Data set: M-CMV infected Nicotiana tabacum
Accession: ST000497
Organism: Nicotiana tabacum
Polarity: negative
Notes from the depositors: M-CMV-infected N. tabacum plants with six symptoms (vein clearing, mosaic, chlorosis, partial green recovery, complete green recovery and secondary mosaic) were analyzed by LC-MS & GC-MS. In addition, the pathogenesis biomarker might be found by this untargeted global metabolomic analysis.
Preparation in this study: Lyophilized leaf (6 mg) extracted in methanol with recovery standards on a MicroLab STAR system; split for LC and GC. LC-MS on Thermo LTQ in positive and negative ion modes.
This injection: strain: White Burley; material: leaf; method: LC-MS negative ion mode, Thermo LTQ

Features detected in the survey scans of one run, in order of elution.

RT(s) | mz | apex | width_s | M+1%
331 | 669.8 | 4.3e3 | 2 | -
331 | 722.6 | 3.8e3 | 5 | -
331 | 682.9 | 3.2e3 | 6 | -
331 | 547.1 | 2.9e3 | 3 | -
331 | 523.6 | 2.6e3 | 5 | -
331 | 471.5 | 2.6e3 | 2 | -
331 | 970.6 | 2.1e3 | 8 | -
331 | 865.8 | 2.0e3 | 2 | 84
331 | 465.6 | 2.0e3 | 7 | -
331 | 728.6 | 1.9e3 | 4 | -
331 | 599.4 | 1.4e3 | 4 | -
331 | 810.7 | 1.1e3 | 3 | -
331 | 981.5 | 3.4e3 | 8 | 79
331 | 695.5 | 3.3e3 | 2 | -
331 | 467.4 | 2.7e3 | 4 | -
331 | 772.8 | 2.7e3 | 5 | -
331 | 971.4 | 2.6e3 | 1 | -
331 | 779.8 | 2.5e3 | 4 | -
331 | 537.5 | 2.1e3 | 9 | -
331 | 683.7 | 4.6e3 | 4 | -
331 | 684.9 | 4.5e3 | 2 | -
331 | 392.8 | 3.6e3 | 6 | -
331 | 349.5 | 3.5e3 | 2 | -
331 | 846.9 | 3.2e3 | 6 | -
331 | 486.6 | 3.0e3 | 4 | -
331 | 350.6 | 2.3e3 | 5 | -
331 | 822.6 | 2.0e3 | 9 | -
331 | 552.7 | 1.6e3 | 9 | -
331 | 259.4 | 1.5e3 | 2 | -
331 | 978.6 | 1.4e3 | 6 | -
332 | 734.7 | 4.9e3 | 5 | 65
332 | 910.5 | 4.5e3 | 9 | -
332 | 321.4 | 4.5e3 | 2 | -
332 | 687.7 | 4.0e3 | 7 | -
332 | 845.8 | 3.7e3 | 2 | -
332 | 589.6 | 3.6e3 | 2 | -
332 | 382.8 | 3.5e3 | 2 | -
332 | 771.0 | 3.0e3 | 4 | -
332 | 668.9 | 2.9e3 | 5 | -
332 | 893.4 | 2.6e3 | 6 | -
332 | 389.0 | 2.4e3 | 9 | -
332 | 434.7 | 2.3e3 | 3 | -
332 | 870.7 | 2.3e3 | 5 | -
332 | 693.7 | 2.1e3 | 4 | -
332 | 951.5 | 2.1e3 | 2 | -
332 | 505.6 | 1.9e3 | 4 | -
332 | 997.8 | 1.8e3 | 4 | -
332 | 168.1 | 1.7e3 | 60 | -
332 | 903.5 | 4.4e3 | 2 | 48
332 | 667.6 | 3.9e3 | 2 | -
332 | 360.5 | 3.6e3 | 15 | -
332 | 419.3 | 3.5e3 | 2 | -
332 | 343.4 | 3.2e3 | 21 | -
332 | 732.7 | 2.6e3 | 2 | -
332 | 881.6 | 9.8e2 | 3 | -
333 | 863.5 | 4.7e3 | 4 | 39
333 | 902.5 | 3.6e3 | 2 | -
333 | 758.4 | 3.5e3 | 7 | -
333 | 615.5 | 3.4e3 | 2 | 58
333 | 597.5 | 3.3e3 | 2 | -
333 | 422.6 | 1.9e3 | 3 | -
333 | 626.8 | 1.9e3 | 3 | -
333 | 150.2 | 1.7e3 | 5 | -
333 | 879.6 | 1.6e3 | 5 | -
333 | 907.7 | 1.5e3 | 4 | -
333 | 678.5 | 5.2e3 | 2 | -
333 | 701.8 | 4.5e3 | 3 | -
333 | 715.7 | 3.8e3 | 7 | -
333 | 721.6 | 3.5e3 | 5 | -
333 | 656.9 | 2.3e3 | 10 | -
333 | 931.5 | 2.3e3 | 8 | -
333 | 816.5 | 4.0e3 | 6 | -
333 | 815.8 | 4.0e3 | 4 | -
333 | 818.6 | 4.0e3 | 3 | -
333 | 968.3 | 3.6e3 | 4 | 76
333 | 814.7 | 3.6e3 | 3 | -
333 | 806.5 | 3.3e3 | 4 | -
333 | 877.7 | 3.2e3 | 6 | -
333 | 781.6 | 2.1e3 | 12 | -
333 | 849.5 | 2.0e3 | 9 | -
333 | 162.1 | 1.6e3 | 6 | -
333 | 225.3 | 1.6e3 | 2 | -
333 | 153.1 | 1.5e3 | 9 | -
333 | 892.1 | 1.1e3 | 5 | -
333 | 453.6 | 9.8e2 | 3 | -
334 | 651.4 | 5.2e3 | 2 | -
334 | 794.6 | 3.3e3 | 4 | -
334 | 696.8 | 2.6e3 | 2 | -
334 | 457.5 | 2.5e3 | 2 | -
334 | 928.6 | 2.3e3 | 11 | -
334 | 756.6 | 1.9e3 | 3 | -
334 | 603.7 | 1.5e3 | 3 | -
334 | 933.6 | 1.5e3 | 6 | -
334 | 916.7 | 1.0e3 | 2 | -
334 | 441.5 | 9.2e2 | 3 | -
334 | 353.4 | 3.9e3 | 4 | -
334 | 607.3 | 2.2e3 | 4 | -
334 | 239.2 | 2.0e3 | 4 | -
334 | 393.2 | 1.3e3 | 2 | -
334 | 84.9 | 9.3e2 | 4 | -
335 | 352.4 | 4.0e3 | 2 | -
335 | 449.5 | 2.1e3 | 7 | -
335 | 134.1 | 2.0e3 | 13 | -
335 | 671.6 | 2.0e3 | 6 | -
335 | 370.7 | 1.9e3 | 3 | -
335 | 880.6 | 1.5e3 | 5 | -
335 | 128.1 | 1.2e3 | 8 | -
335 | 197.2 | 1.0e3 | 5 | -
335 | 899.3 | 8.1e2 | 3 | -
335 | 267.4 | 3.4e3 | 3 | -
335 | 627.2 | 2.6e3 | 6 | -
335 | 314.5 | 1.9e3 | 6 | -
335 | 605.6 | 1.2e3 | 5 | -
335 | 972.9 | 1.2e3 | 3 | -
335 | 669.6 | 4.4e3 | 3 | 65
335 | 801.6 | 3.7e3 | 7 | 63
335 | 535.3 | 3.5e3 | 2 | -
335 | 990.0 | 2.3e3 | 2 | -
335 | 181.2 | 2.0e3 | 3 | -
335 | 828.4 | 1.2e3 | 2 | -
336 | 313.4 | 3.0e3 | 6 | -
336 | 393.9 | 2.8e3 | 3 | -
336 | 690.6 | 1.5e3 | 3 | -
336 | 98.1 | 1.4e3 | 3 | -
336 | 429.0 | 1.3e3 | 3 | -
336 | 866.8 | 1.2e3 | 3 | -
336 | 144.2 | 2.3e3 | 5 | -
336 | 651.4 | 2.1e3 | 2 | -
336 | 770.7 | 1.9e3 | 6 | -
336 | 650.6 | 1.1e3 | 3 | -
337 | 681.6 | 4.7e3 | 5 | -
337 | 578.3 | 4.7e3 | 2 | -
337 | 579.2 | 3.0e3 | 2 | -
337 | 615.2 | 2.6e3 | 3 | -
337 | 563.6 | 2.4e3 | 4 | -
337 | 984.7 | 2.4e3 | 4 | -
337 | 577.7 | 2.4e3 | 5 | -
337 | 983.4 | 2.3e3 | 4 | -
337 | 742.1 | 2.0e3 | 5 | -
337 | 689.8 | 1.4e3 | 10 | -
337 | 386.5 | 7.6e2 | 4 | -
337 | 876.7 | 4.6e3 | 11 | -
337 | 956.5 | 4.5e3 | 8 | -
337 | 395.4 | 4.3e3 | 10 | -
337 | 737.7 | 3.9e3 | 3 | -
337 | 738.7 | 3.9e3 | 4 | -
337 | 723.5 | 3.4e3 | 4 | -
337 | 341.5 | 3.3e3 | 3 | -
337 | 657.7 | 2.1e3 | 4 | -
337 | 390.4 | 1.8e3 | 2 | -
337 | 782.8 | 1.8e3 | 6 | -
337 | 392.8 | 1.7e3 | 6 | -
337 | 222.2 | 1.6e3 | 7 | -
337 | 516.4 | 1.6e3 | 7 | -
337 | 958.0 | 1.5e3 | 4 | -
337 | 980.0 | 1.2e3 | 3 | -
337 | 901.9 | 1.1e3 | 3 | -
337 | 978.1 | 1.0e3 | 4 | -
337 | 231.2 | 1.0e3 | 3 | -
338 | 848.3 | 5.2e3 | 7 | -
338 | 740.8 | 4.7e3 | 4 | -
338 | 805.6 | 4.7e3 | 4 | -
338 | 500.6 | 4.4e3 | 2 | 31
338 | 588.6 | 4.0e3 | 4 | -
338 | 682.8 | 3.8e3 | 10 | -
338 | 869.9 | 3.6e3 | 4 | -
338 | 471.5 | 2.7e3 | 4 | -
338 | 904.7 | 2.0e3 | 2 | -
338 | 823.5 | 1.9e3 | 5 | -
338 | 695.0 | 1.7e3 | 4 | -
338 | 141.1 | 1.6e3 | 5 | -
338 | 604.7 | 1.6e3 | 6 | -
338 | 540.6 | 1.6e3 | 2 | -
338 | 400.2 | 1.3e3 | 5 | -
338 | 985.3 | 1.2e3 | 4 | -
338 | 104.0 | 1.1e3 | 4 | -
338 | 408.5 | 1.1e3 | 3 | -
338 | 922.5 | 4.9e3 | 5 | -
338 | 298.6 | 3.2e3 | 3 | -
338 | 263.4 | 3.0e3 | 4 | -
338 | 443.4 | 2.6e3 | 6 | -
338 | 688.8 | 2.4e3 | 12 | -
338 | 967.6 | 2.2e3 | 7 | -
338 | 335.5 | 2.1e3 | 5 | -
338 | 505.7 | 1.6e3 | 6 | -
338 | 508.7 | 1.6e3 | 4 | -
338 | 239.2 | 1.3e3 | 3 | -
339 | 374.7 | 3.3e3 | 7 | -
339 | 739.7 | 2.3e3 | 7 | -
339 | 836.7 | 1.9e3 | 5 | -
339 | 174.1 | 1.4e3 | 9 | -
339 | 706.4 | 1.3e3 | 6 | -
339 | 391.4 | 1.2e3 | 7 | -
339 | 169.1 | 1.1e3 | 5 | -
339 | 958.9 | 9.8e2 | 6 | -
339 | 872.9 | 5.1e3 | 6 | -
339 | 463.5 | 4.8e3 | 2 | 48
339 | 381.3 | 4.8e3 | 1 | -
339 | 794.8 | 4.1e3 | 6 | -
339 | 683.7 | 2.8e3 | 6 | -
339 | 859.4 | 2.8e3 | 3 | -
339 | 806.7 | 2.7e3 | 5 | -
339 | 308.5 | 2.7e3 | 3 | -
339 | 870.8 | 2.6e3 | 17 | -
339 | 340.6 | 2.0e3 | 4 | -
339 | 278.5 | 1.8e3 | 12 | -
339 | 625.4 | 1.3e3 | 3 | -
339 | 451.1 | 1.2e3 | 3 | -
339 | 235.2 | 1.2e3 | 5 | -
339 | 379.3 | 5.0e3 | 4 | -
339 | 780.7 | 3.5e3 | 7 | 40
339 | 583.5 | 1.6e3 | 5 | -
339 | 368.8 | 1.5e3 | 3 | -
339 | 421.0 | 1.5e3 | 5 | -
339 | 326.4 | 1.3e3 | 5 | -
339 | 811.4 | 1.0e3 | 3 | -
339 | 453.5 | 9.5e2 | 4 | -
340 | 411.0 | 4.7e3 | 4 | -
340 | 106.2 | 3.5e3 | 3 | -
340 | 890.2 | 2.5e3 | 7 | -
340 | 951.5 | 2.4e3 | 8 | -
340 | 963.4 | 2.1e3 | 5 | -
340 | 479.5 | 2.0e3 | 5 | -
340 | 673.0 | 1.4e3 | 3 | -
340 | 509.6 | 1.3e3 | 3 | -
340 | 188.2 | 1.2e3 | 10 | -
340 | 211.2 | 1.1e3 | 5 | -
340 | 909.3 | 4.9e3 | 4 | -
340 | 796.6 | 3.4e3 | 6 | 70
340 | 291.4 | 2.7e3 | 3 | -
340 | 705.4 | 2.1e3 | 5 | -
340 | 384.7 | 1.5e3 | 6 | -
340 | 483.6 | 1.5e3 | 7 | -
340 | 736.8 | 1.4e3 | 5 | -
340 | 987.7 | 1.4e3 | 7 | -
341 | 314.6 | 5.0e3 | 2 | -
341 | 397.4 | 4.6e3 | 6 | -
341 | 856.6 | 4.0e3 | 5 | -
341 | 911.5 | 3.7e3 | 7 | -
341 | 921.4 | 3.2e3 | 4 | -
341 | 733.8 | 2.3e3 | 5 | -
341 | 609.1 | 2.2e3 | 4 | -
341 | 434.6 | 1.9e3 | 6 | -
341 | 985.7 | 1.4e3 | 3 | -
341 | 707.8 | 1.3e3 | 5 | -
341 | 976.6 | 1.2e3 | 7 | -
341 | 400.7 | 5.1e3 | 6 | -
341 | 871.7 | 3.0e3 | 5 | -
341 | 808.8 | 2.7e3 | 7 | -
341 | 969.7 | 2.6e3 | 3 | -
341 | 850.5 | 2.4e3 | 4 | -
341 | 968.4 | 2.3e3 | 2 | -
341 | 964.6 | 2.0e3 | 5 | -
341 | 884.6 | 1.9e3 | 8 | -
341 | 449.5 | 1.2e3 | 7 | -
342 | 943.6 | 3.2e3 | 7 | 87
342 | 658.1 | 1.7e3 | 3 | -
342 | 221.3 | 1.7e3 | 3 | -
342 | 901.5 | 1.6e3 | 4 | -
342 | 555.7 | 1.5e3 | 5 | -
342 | 553.7 | 1.4e3 | 6 | -
342 | 795.5 | 3.7e3 | 11 | -
342 | 741.7 | 2.3e3 | 4 | -
342 | 524.5 | 2.2e3 | 5 | -
342 | 983.2 | 2.2e3 | 3 | -
342 | 730.7 | 2.1e3 | 3 | -
342 | 236.3 | 1.5e3 | 6 | -
342 | 301.3 | 1.4e3 | 2 | -
342 | 631.7 | 1.4e3 | 3 | -
342 | 326.5 | 1.3e3 | 3 | -
342 | 973.1 | 7.7e2 | 2 | -
342 | 406.6 | 4.4e3 | 10 | -
342 | 820.5 | 4.3e3 | 5 | -
342 | 415.5 | 2.5e3 | 2 | -
342 | 778.9 | 2.5e3 | 4 | -
342 | 393.1 | 2.1e3 | 7 | -
342 | 264.3 | 1.9e3 | 7 | -
342 | 358.3 | 1.9e3 | 9 | -
342 | 979.3 | 1.9e3 | 7 | -
342 | 864.9 | 1.0e3 | 4 | -
343 | 554.7 | 3.1e3 | 6 | -
343 | 309.4 | 2.9e3 | 3 | -
343 | 724.6 | 2.6e3 | 4 | -
343 | 742.8 | 2.2e3 | 6 | -
343 | 383.4 | 2.1e3 | 9 | -
343 | 934.4 | 1.9e3 | 3 | -
343 | 229.2 | 1.9e3 | 21 | -
343 | 234.3 | 1.6e3 | 3 | -
343 | 876.7 | 5.1e3 | 4 | -
343 | 971.7 | 2.7e3 | 7 | -
343 | 918.3 | 2.3e3 | 2 | -
343 | 981.3 | 2.3e3 | 2 | -
343 | 525.5 | 2.2e3 | 6 | -
343 | 891.6 | 2.2e3 | 4 | -
343 | 189.2 | 2.0e3 | 3 | -
343 | 810.6 | 1.3e3 | 10 | -
343 | 235.4 | 1.3e3 | 5 | -
343 | 643.5 | 9.1e2 | 7 | -
344 | 659.2 | 5.2e3 | 6 | -
344 | 416.5 | 4.9e3 | 2 | -
344 | 633.9 | 3.9e3 | 7 | -
344 | 877.4 | 2.9e3 | 3 | -
344 | 883.6 | 2.1e3 | 5 | -
344 | 378.3 | 2.0e3 | 3 | -
344 | 547.6 | 1.7e3 | 18 | -
344 | 494.5 | 1.5e3 | 2 | -
344 | 589.7 | 8.5e2 | 5 | -
344 | 215.2 | 6.7e2 | 3 | -
344 | 857.4 | 4.1e3 | 4 | -
344 | 705.7 | 4.0e3 | 3 | -
344 | 879.0 | 3.2e3 | 4 | -
344 | 106.3 | 3.1e3 | 3 | -
344 | 823.7 | 2.6e3 | 10 | -
344 | 578.4 | 2.2e3 | 2 | -
344 | 995.7 | 1.9e3 | 10 | 57
344 | 899.4 | 1.8e3 | 5 | -
344 | 656.6 | 1.5e3 | 3 | -
344 | 591.5 | 1.4e3 | 3 | -
344 | 933.2 | 1.4e3 | 3 | -
345 | 593.6 | 4.8e3 | 2 | -
345 | 952.6 | 4.2e3 | 9 | -
345 | 233.3 | 3.4e3 | 4 | -
345 | 822.7 | 3.1e3 | 10 | -
345 | 919.3 | 2.7e3 | 4 | -
345 | 814.7 | 2.4e3 | 14 | -
345 | 462.6 | 1.3e3 | 5 | -
345 | 857.7 | 3.6e3 | 3 | -
345 | 837.4 | 2.9e3 | 11 | 81
345 | 603.3 | 2.4e3 | 2 | -
345 | 613.4 | 1.4e3 | 3 | -
345 | 827.8 | 9.9e2 | 3 | -
346 | 729.8 | 4.8e3 | 5 | -
346 | 614.7 | 3.2e3 | 2 | -
346 | 579.6 | 2.8e3 | 2 | -
346 | 920.9 | 2.0e3 | 5 | -
346 | 982.2 | 1.2e3 | 4 | -
346 | 975.8 | 1.1e3 | 5 | -
346 | 381.2 | 5.0e3 | 2 | -
346 | 367.3 | 3.6e3 | 2 | -
346 | 688.6 | 3.2e3 | 5 | -
346 | 689.3 | 3.0e3 | 2 | -
346 | 818.8 | 2.9e3 | 5 | -
346 | 819.9 | 2.5e3 | 6 | -
346 | 425.5 | 2.2e3 | 12 | -
346 | 90.1 | 2.2e3 | 5 | -
346 | 811.5 | 2.0e3 | 4 | -
346 | 725.8 | 1.9e3 | 4 | -
346 | 641.5 | 1.8e3 | 6 | -
346 | 639.1 | 1.8e3 | 3 | -
346 | 480.6 | 1.6e3 | 10 | -
347 | 730.6 | 4.8e3 | 3 | -
347 | 433.5 | 3.6e3 | 13 | -
347 | 853.7 | 3.4e3 | 3 | 50
347 | 877.7 | 1.8e3 | 18 | -
347 | 999.7 | 1.8e3 | 3 | -
347 | 170.2 | 1.7e3 | 11 | -
347 | 965.7 | 1.6e3 | 4 | 60
347 | 538.6 | 1.5e3 | 7 | -
347 | 542.5 | 1.1e3 | 5 | -
347 | 427.6 | 7.2e2 | 3 | -
347 | 943.5 | 3.8e3 | 8 | -
347 | 993.8 | 3.3e3 | 4 | -
347 | 242.4 | 3.1e3 | 22 | -
347 | 497.5 | 1.6e3 | 8 | -
347 | 555.7 | 1.3e3 | 5 | -
347 | 421.5 | 1.2e3 | 5 | -
348 | 846.7 | 4.1e3 | 6 | -
348 | 353.3 | 3.8e3 | 5 | -
348 | 314.5 | 3.3e3 | 5 | -
348 | 545.6 | 2.6e3 | 4 | -
348 | 537.6 | 2.4e3 | 16 | -
348 | 813.7 | 2.1e3 | 9 | -
348 | 250.3 | 1.9e3 | 11 | -
348 | 610.8 | 1.8e3 | 7 | -
348 | 933.0 | 1.7e3 | 3 | -
348 | 232.2 | 1.6e3 | 6 | -
348 | 607.5 | 1.5e3 | 6 | -
348 | 963.5 | 1.3e3 | 8 | -
348 | 840.0 | 1.3e3 | 6 | -
348 | 198.2 | 1.2e3 | 10 | -
348 | 989.0 | 9.2e2 | 4 | -
348 | 519.6 | 5.2e3 | 10 | -
348 | 762.8 | 5.1e3 | 11 | -
348 | 259.4 | 4.2e3 | 2 | -
348 | 708.9 | 4.0e3 | 13 | -
348 | 805.6 | 2.4e3 | 5 | -
348 | 315.4 | 2.2e3 | 6 | -
348 | 226.5 | 1.8e3 | 2 | -
348 | 631.3 | 1.8e3 | 4 | -
348 | 690.7 | 1.7e3 | 4 | -
348 | 681.8 | 1.7e3 | 4 | -
348 | 983.9 | 1.7e3 | 6 | 68
348 | 968.7 | 1.5e3 | 3 | -
348 | 982.8 | 1.5e3 | 6 | -
348 | 945.7 | 1.5e3 | 11 | 92
348 | 412.9 | 1.3e3 | 2 | -
348 | 323.4 | 1.2e3 | 9 | -
348 | 928.6 | 1.2e3 | 7 | -
348 | 506.6 | 1.1e3 | 7 | -
348 | 426.7 | 1.1e3 | 4 | -
